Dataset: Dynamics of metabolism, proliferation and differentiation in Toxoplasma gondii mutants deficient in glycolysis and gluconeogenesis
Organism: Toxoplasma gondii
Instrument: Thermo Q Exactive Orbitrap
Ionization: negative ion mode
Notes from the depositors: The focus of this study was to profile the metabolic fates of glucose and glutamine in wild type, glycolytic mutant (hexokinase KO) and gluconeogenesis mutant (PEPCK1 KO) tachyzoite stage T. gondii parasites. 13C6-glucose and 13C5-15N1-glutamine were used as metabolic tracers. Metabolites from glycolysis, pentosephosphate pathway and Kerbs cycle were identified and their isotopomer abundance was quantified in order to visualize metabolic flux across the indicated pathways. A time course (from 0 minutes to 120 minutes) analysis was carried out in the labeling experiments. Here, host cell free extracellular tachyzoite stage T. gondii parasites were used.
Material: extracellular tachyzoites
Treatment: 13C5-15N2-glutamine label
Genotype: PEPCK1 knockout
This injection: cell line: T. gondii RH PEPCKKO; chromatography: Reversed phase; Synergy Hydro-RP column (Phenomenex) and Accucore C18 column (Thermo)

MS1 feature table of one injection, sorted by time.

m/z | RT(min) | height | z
608.895 | 1.04 | 1.4e5 | -
418.752 | 1.04 | 1.3e5 | -
460.737 | 1.04 | 1.3e5 | -
283.096 | 1.04 | 1.0e5 | -
372.820 | 1.04 | 3.1e5 | -
554.884 | 1.04 | 3.0e5 | -
337.974 | 1.04 | 2.6e5 | -
145.097 | 1.04 | 2.5e5 | -
323.049 | 1.04 | 2.5e5 | -
430.778 | 1.04 | 2.4e5 | -
172.021 | 1.04 | 2.3e5 | -
282.823 | 1.04 | 2.3e5 | -
352.762 | 1.04 | 2.0e5 | -
424.990 | 1.04 | 2.0e5 | -
478.708 | 1.04 | 1.8e5 | -
395.933 | 1.04 | 1.7e5 | -
562.916 | 1.04 | 1.7e5 | -
488.737 | 1.04 | 1.6e5 | -
205.027 | 1.04 | 1.4e5 | -
519.882 | 1.04 | 1.4e5 | -
536.667 | 1.04 | 1.2e5 | -
680.829 | 1.04 | 1.2e5 | -
340.782 | 1.04 | 1.2e5 | -
104.034 | 1.04 | 1.1e5 | -
310.016 | 1.04 | 1.1e5 | -
351.951 | 1.04 | 1.0e5 | -
790.958 | 1.04 | 1.0e5 | -
530.067 | 1.04 | 9.7e4 | -
490.734 | 1.04 | 9.6e4 | -
222.867 | 1.04 | 3.5e5 | -
404.775 | 1.04 | 3.4e5 | -
438.967 | 1.04 | 3.1e5 | -
496.925 | 1.04 | 3.0e5 | -
428.127 | 1.04 | 2.8e5 | -
296.800 | 1.04 | 2.7e5 | -
360.794 | 1.04 | 2.1e5 | -
219.056 | 1.04 | 2.0e5 | -
622.871 | 1.04 | 2.0e5 | -
236.845 | 1.04 | 1.9e5 | -
402.778 | 1.04 | 1.9e5 | -
263.097 | 1.04 | 1.8e5 | -
571.104 | 1.04 | 1.8e5 | -
788.715 | 1.04 | 1.6e5 | -
480.705 | 1.04 | 1.4e5 | -
532.719 | 1.04 | 1.4e5 | -
405.178 | 1.04 | 1.4e5 | -
209.027 | 1.04 | 1.3e5 | -
227.009 | 1.04 | 1.2e5 | -
772.740 | 1.04 | 1.1e5 | -
502.109 | 1.04 | 1.0e5 | -
496.115 | 1.04 | 1.0e5 | -
500.170 | 1.05 | 3.2e5 | -
299.987 | 1.05 | 2.7e5 | -
414.142 | 1.05 | 2.5e5 | -
394.105 | 1.05 | 2.2e5 | -
672.233 | 1.05 | 2.2e5 | -
366.037 | 1.05 | 1.2e5 | -
461.923 | 1.05 | 1.2e5 | -
164.908 | 1.05 | 1.1e5 | -
479.958 | 1.05 | 1.1e5 | -
424.119 | 1.05 | 1.1e5 | -
301.984 | 1.05 | 8.4e4 | -
765.238 | 1.05 | 2.3e5 | -
604.901 | 1.05 | 2.0e5 | -
411.150 | 1.05 | 1.9e5 | -
610.845 | 1.05 | 1.5e5 | -
712.786 | 1.05 | 1.3e5 | -
578.289 | 1.05 | 1.2e5 | -
521.879 | 1.05 | 1.1e5 | -
662.859 | 1.05 | 9.2e4 | -
494.928 | 1.06 | 3.3e5 | -
552.888 | 1.06 | 2.4e5 | -
612.842 | 1.06 | 2.3e5 | -
280.015 | 1.06 | 2.1e5 | -
614.840 | 1.06 | 2.1e5 | -
550.936 | 1.06 | 1.6e5 | -
410.721 | 1.06 | 1.5e5 | -
570.619 | 1.06 | 1.2e5 | -
586.593 | 1.06 | 1.1e5 | -
367.974 | 1.06 | 1.0e5 | -
293.113 | 1.06 | 3.4e5 | -
596.869 | 1.06 | 3.3e5 | -
731.003 | 1.06 | 2.2e5 | -
654.827 | 1.06 | 2.1e5 | -
357.946 | 1.06 | 2.0e5 | -
259.091 | 1.06 | 1.9e5 | -
556.881 | 1.06 | 1.7e5 | -
645.984 | 1.06 | 1.6e5 | -
670.800 | 1.06 | 1.6e5 | -
354.759 | 1.06 | 1.6e5 | -
417.902 | 1.06 | 1.5e5 | -
542.858 | 1.06 | 1.5e5 | -
652.830 | 1.06 | 1.5e5 | -
124.006 | 1.06 | 1.3e5 | -
523.168 | 1.06 | 1.3e5 | -
472.109 | 1.06 | 1.3e5 | -
770.743 | 1.06 | 1.1e5 | -
498.923 | 1.06 | 1.1e5 | -
606.808 | 1.06 | 9.3e4 | -
598.866 | 1.07 | 2.1e5 | -
415.904 | 1.07 | 1.7e5 | -
741.032 | 1.07 | 1.4e5 | -
468.679 | 1.07 | 1.3e5 | -
786.717 | 1.07 | 1.1e5 | -
453.891 | 1.07 | 1.7e5 | -
718.731 | 1.07 | 1.3e5 | -
139.983 | 1.08 | 3.5e5 | -
482.948 | 1.08 | 3.1e5 | -
349.914 | 1.08 | 3.0e5 | -
247.974 | 1.08 | 2.8e5 | -
216.980 | 1.08 | 2.7e5 | -
394.746 | 1.08 | 2.4e5 | -
656.824 | 1.08 | 2.4e5 | -
681.076 | 1.08 | 2.3e5 | -
704.753 | 1.08 | 2.3e5 | -
588.837 | 1.08 | 2.3e5 | -
602.814 | 1.08 | 2.2e5 | -
760.715 | 1.08 | 2.0e5 | -
274.939 | 1.08 | 2.0e5 | -
452.705 | 1.08 | 1.9e5 | -
283.105 | 1.08 | 1.7e5 | -
672.798 | 1.08 | 1.7e5 | -
683.073 | 1.08 | 1.6e5 | -
363.891 | 1.08 | 1.6e5 | -
776.690 | 1.08 | 1.5e5 | -
703.943 | 1.08 | 1.5e5 | -
662.770 | 1.08 | 1.4e5 | -
500.635 | 1.08 | 1.4e5 | -
720.728 | 1.08 | 1.4e5 | -
574.568 | 1.08 | 1.3e5 | -
412.718 | 1.08 | 1.3e5 | -
689.018 | 1.08 | 1.3e5 | -
504.629 | 1.08 | 1.3e5 | -
372.976 | 1.08 | 1.2e5 | -
782.680 | 1.08 | 1.2e5 | -
701.945 | 1.08 | 1.2e5 | -
469.929 | 1.08 | 1.2e5 | -
730.756 | 1.08 | 1.1e5 | -
293.953 | 1.08 | 1.1e5 | -
459.837 | 1.08 | 1.1e5 | -
558.594 | 1.08 | 1.1e5 | -
421.850 | 1.08 | 1.1e5 | -
744.980 | 1.08 | 1.1e5 | -
664.766 | 1.08 | 1.0e5 | -
526.638 | 1.08 | 1.0e5 | -
922.851 | 1.08 | 9.9e4 | -
978.812 | 1.08 | 9.6e4 | -
590.834 | 1.08 | 9.1e4 | -
218.977 | 1.08 | 9.0e4 | -
255.088 | 1.08 | 8.2e4 | -
442.914 | 1.08 | 8.0e4 | -
357.002 | 1.08 | 3.6e5 | -
190.045 | 1.08 | 3.2e5 | -
526.884 | 1.08 | 3.2e5 | -
272.795 | 1.08 | 3.2e5 | -
286.772 | 1.08 | 3.2e5 | -
334.791 | 1.08 | 3.0e5 | -
470.113 | 1.08 | 3.0e5 | -
282.777 | 1.08 | 3.0e5 | -
407.873 | 1.08 | 2.4e5 | -
594.872 | 1.08 | 2.2e5 | -
281.098 | 1.08 | 2.2e5 | -
135.028 | 1.08 | 2.2e5 | -
546.852 | 1.08 | 2.2e5 | -
472.968 | 1.08 | 2.0e5 | -
267.977 | 1.08 | 2.0e5 | -
629.063 | 1.08 | 1.8e5 | -
197.969 | 1.08 | 1.7e5 | -
405.876 | 1.08 | 1.7e5 | -
451.894 | 1.08 | 1.7e5 | -
604.811 | 1.08 | 1.7e5 | -
702.757 | 1.08 | 1.6e5 | -
443.862 | 1.08 | 1.6e5 | -
307.930 | 1.08 | 1.5e5 | -
764.710 | 1.08 | 1.5e5 | -
140.916 | 1.08 | 1.4e5 | -
276.936 | 1.08 | 1.4e5 | -
578.562 | 1.08 | 1.3e5 | -
226.815 | 1.08 | 1.3e5 | -
470.676 | 1.08 | 1.3e5 | -
706.750 | 1.08 | 1.3e5 | -
804.935 | 1.08 | 1.2e5 | -
455.888 | 1.08 | 1.2e5 | -
788.961 | 1.08 | 1.2e5 | -
249.971 | 1.08 | 1.1e5 | -
285.961 | 1.08 | 1.1e5 | -
409.870 | 1.08 | 1.1e5 | -
512.661 | 1.08 | 1.1e5 | -
518.606 | 1.08 | 1.1e5 | -
343.919 | 1.08 | 1.1e5 | -
519.792 | 1.08 | 9.9e4 | -
226.004 | 1.08 | 9.4e4 | -
344.730 | 1.08 | 8.5e4 | -
509.853 | 1.08 | 8.3e4 | -
247.040 | 1.08 | 8.1e4 | -
252.958 | 1.08 | 6.7e4 | -
530.878 | 1.08 | 3.3e5 | -
338.785 | 1.08 | 3.1e5 | -
150.052 | 1.08 | 3.1e5 | -
110.898 | 1.08 | 3.0e5 | -
347.917 | 1.08 | 3.0e5 | -
154.879 | 1.08 | 3.0e5 | -
412.140 | 1.08 | 2.8e5 | -
212.838 | 1.08 | 2.8e5 | -
209.080 | 1.08 | 2.6e5 | -
245.043 | 1.08 | 2.6e5 | -
305.932 | 1.08 | 2.4e5 | -
326.759 | 1.08 | 2.3e5 | -
430.935 | 1.08 | 2.3e5 | -
454.702 | 1.08 | 2.2e5 | -
729.006 | 1.08 | 2.1e5 | -
762.712 | 1.08 | 2.0e5 | -
646.795 | 1.08 | 1.9e5 | -
470.097 | 1.08 | 1.9e5 | -
165.039 | 1.08 | 1.8e5 | -
217.029 | 1.08 | 1.7e5 | -
269.974 | 1.08 | 1.7e5 | -
209.014 | 1.08 | 1.7e5 | -
385.904 | 1.08 | 1.6e5 | -
209.020 | 1.08 | 1.6e5 | -
324.762 | 1.08 | 1.5e5 | -
501.821 | 1.08 | 1.5e5 | -
644.798 | 1.08 | 1.5e5 | -
275.054 | 1.08 | 1.5e5 | -
225.991 | 1.08 | 1.4e5 | -
386.715 | 1.08 | 1.4e5 | -
365.888 | 1.08 | 1.4e5 | -
250.089 | 1.08 | 1.3e5 | -
138.920 | 1.08 | 1.3e5 | -
445.859 | 1.08 | 1.2e5 | -
502.871 | 1.08 | 1.2e5 | -
648.792 | 1.08 | 1.1e5 | -
168.856 | 1.08 | 1.1e5 | -
475.860 | 1.08 | 1.1e5 | 3
465.831 | 1.08 | 1.0e5 | -
862.893 | 1.08 | 9.9e4 | -
204.004 | 1.08 | 9.4e4 | -
383.906 | 1.08 | 9.2e4 | -
614.092 | 1.08 | 8.6e4 | -
151.074 | 1.09 | 3.3e5 | -
390.171 | 1.09 | 3.1e5 | -
135.033 | 1.09 | 3.0e5 | -
136.042 | 1.09 | 2.9e5 | -
434.122 | 1.09 | 2.8e5 | -
488.894 | 1.09 | 2.8e5 | -
372.145 | 1.09 | 2.7e5 | -
586.840 | 1.09 | 2.6e5 | -
251.114 | 1.09 | 2.3e5 | -
550.039 | 1.09 | 2.0e5 | -
164.037 | 1.09 | 1.9e5 | -
778.686 | 1.09 | 1.6e5 | -
196.995 | 1.09 | 1.6e5 | -
132.029 | 1.09 | 1.5e5 | -
474.917 | 1.09 | 1.5e5 | -
560.591 | 1.09 | 1.5e5 | -
660.772 | 1.09 | 1.5e5 | -
511.850 | 1.09 | 1.4e5 | -
288.769 | 1.09 | 1.4e5 | -
552.037 | 1.09 | 1.4e5 | -
502.632 | 1.09 | 1.4e5 | -
631.060 | 1.09 | 1.3e5 | -
562.588 | 1.09 | 1.3e5 | -
423.996 | 1.09 | 1.3e5 | -
722.726 | 1.09 | 1.1e5 | -
179.055 | 1.09 | 1.1e5 | -
230.996 | 1.09 | 1.1e5 | -
456.700 | 1.09 | 1.1e5 | -
964.834 | 1.09 | 9.9e4 | -
196.060 | 1.09 | 3.5e5 | -
615.086 | 1.09 | 3.0e5 | -
170.023 | 1.09 | 2.2e5 | -
136.036 | 1.09 | 1.8e5 | -
492.081 | 1.09 | 1.8e5 | -
423.847 | 1.09 | 1.6e5 | -
780.683 | 1.09 | 1.4e5 | -
503.818 | 1.09 | 1.3e5 | -
316.082 | 1.09 | 1.3e5 | -
397.121 | 1.09 | 1.3e5 | -
530.926 | 1.09 | 1.3e5 | -
576.564 | 1.09 | 1.2e5 | -
733.000 | 1.09 | 1.2e5 | -
384.718 | 1.09 | 1.2e5 | -
329.942 | 1.09 | 1.1e5 | -
341.922 | 1.09 | 1.1e5 | -
442.676 | 1.09 | 1.0e5 | -
330.754 | 1.09 | 7.6e4 | -
325.948 | 1.10 | 3.4e5 | -
320.109 | 1.10 | 3.1e5 | -
327.945 | 1.10 | 3.1e5 | -
671.048 | 1.10 | 2.6e5 | -
673.045 | 1.10 | 2.3e5 | -
328.756 | 1.10 | 2.2e5 | -
528.071 | 1.10 | 1.6e5 | -
149.044 | 1.10 | 1.6e5 | -
532.875 | 1.10 | 1.4e5 | -
267.109 | 1.10 | 1.3e5 | -
392.750 | 1.10 | 1.3e5 | -
517.795 | 1.10 | 1.2e5 | -
643.987 | 1.10 | 1.2e5 | -
342.733 | 1.10 | 1.2e5 | -
463.833 | 1.10 | 1.0e5 | -
400.692 | 1.10 | 9.8e4 | -
590.882 | 1.10 | 9.4e4 | -
231.003 | 1.10 | 9.4e4 | -
190.985 | 1.10 | 8.1e4 | -
390.158 | 1.10 | 1.4e5 | -
253.009 | 1.10 | 1.1e5 | -
359.024 | 1.10 | 1.1e5 | -
675.041 | 1.10 | 9.4e4 | -
185.056 | 1.10 | 6.9e4 | -
239.016 | 1.11 | 2.7e5 | -
326.076 | 1.11 | 1.0e5 | -
129.066 | 1.11 | 1.0e5 | -
323.028 | 1.11 | 8.6e4 | -
271.051 | 1.11 | 3.0e5 | -
192.033 | 1.11 | 2.3e5 | -
234.074 | 1.11 | 1.8e5 | -
366.982 | 1.11 | 8.9e4 | -
441.166 | 1.12 | 3.3e5 | -
244.093 | 1.12 | 3.0e5 | -
194.082 | 1.12 | 2.5e5 | -
228.098 | 1.12 | 2.4e5 | -
318.061 | 1.12 | 2.4e5 | -
259.046 | 1.12 | 2.1e5 | -
114.055 | 1.12 | 2.1e5 | -
306.076 | 1.12 | 2.0e5 | -
361.136 | 1.12 | 1.7e5 | -
348.141 | 1.12 | 1.7e5 | -
251.064 | 1.12 | 1.7e5 | -
329.060 | 1.12 | 1.5e5 | -
293.033 | 1.12 | 1.4e5 | -
380.157 | 1.12 | 1.2e5 | -
542.214 | 1.12 | 1.1e5 | -
241.040 | 1.12 | 2.9e5 | -
194.985 | 1.12 | 2.7e5 | -
139.031 | 1.12 | 2.5e5 | -
151.025 | 1.12 | 1.9e5 | -
489.163 | 1.12 | 1.1e5 | -
207.030 | 1.12 | 9.5e4 | -
504.188 | 1.12 | 3.4e5 | -
283.070 | 1.12 | 3.3e5 | -
243.062 | 1.12 | 3.0e5 | -
209.833 | 1.12 | 2.9e5 | -
341.013 | 1.12 | 2.9e5 | -
332.109 | 1.12 | 2.7e5 | -
115.002 | 1.12 | 2.5e5 | -
321.028 | 1.12 | 2.1e5 | -
216.967 | 1.12 | 2.0e5 | -
333.047 | 1.12 | 2.0e5 | -
301.057 | 1.12 | 1.9e5 | -
331.125 | 1.12 | 1.8e5 | -
376.136 | 1.12 | 1.8e5 | -
309.023 | 1.12 | 1.7e5 | -
281.054 | 1.12 | 1.7e5 | -
303.062 | 1.12 | 1.6e5 | -
375.152 | 1.12 | 1.5e5 | -
289.021 | 1.12 | 1.5e5 | -
512.203 | 1.12 | 1.4e5 | -
343.010 | 1.12 | 1.2e5 | -
162.026 | 1.12 | 1.2e5 | -
352.112 | 1.12 | 1.2e5 | -
301.107 | 1.12 | 1.1e5 | -
513.187 | 1.12 | 1.1e5 | -
282.084 | 1.12 | 1.0e5 | -
683.073 | 1.12 | 9.1e4 | -
481.161 | 1.13 | 3.3e5 | -
305.052 | 1.13 | 2.4e5 | -
362.120 | 1.13 | 2.3e5 | -
417.006 | 1.13 | 2.1e5 | -
300.048 | 1.13 | 1.9e5 | -
521.153 | 1.13 | 1.8e5 | -
312.095 | 1.13 | 1.8e5 | -
398.971 | 1.13 | 1.8e5 | -
263.044 | 1.13 | 1.5e5 | -
224.818 | 1.13 | 1.4e5 | -
265.080 | 1.13 | 1.2e5 | -
149.026 | 1.13 | 1.2e5 | -
166.923 | 1.13 | 1.2e5 | -
289.038 | 1.13 | 1.2e5 | -
617.130 | 1.13 | 9.1e4 | -
248.090 | 1.13 | 8.7e4 | -
342.088 | 1.13 | 8.7e4 | -
263.077 | 1.13 | 1.8e5 | -
312.078 | 1.13 | 1.7e5 | -
207.989 | 1.13 | 1.5e5 | -
356.104 | 1.13 | 1.4e5 | -
246.074 | 1.13 | 1.2e5 | -
294.824 | 1.13 | 1.2e5 | -
111.019 | 1.13 | 1.2e5 | -
307.049 | 1.13 | 1.0e5 | -
145.013 | 1.13 | 9.5e4 | -
105.036 | 1.14 | 3.1e5 | -
188.075 | 1.14 | 1.9e5 | -
214.883 | 1.14 | 3.0e5 | -
157.862 | 1.14 | 2.2e5 | -
323.039 | 1.14 | 1.9e5 | -
193.814 | 1.14 | 1.8e5 | -
292.827 | 1.14 | 1.3e5 | -
330.801 | 1.14 | 1.3e5 | -
397.108 | 1.14 | 1.2e5 | -
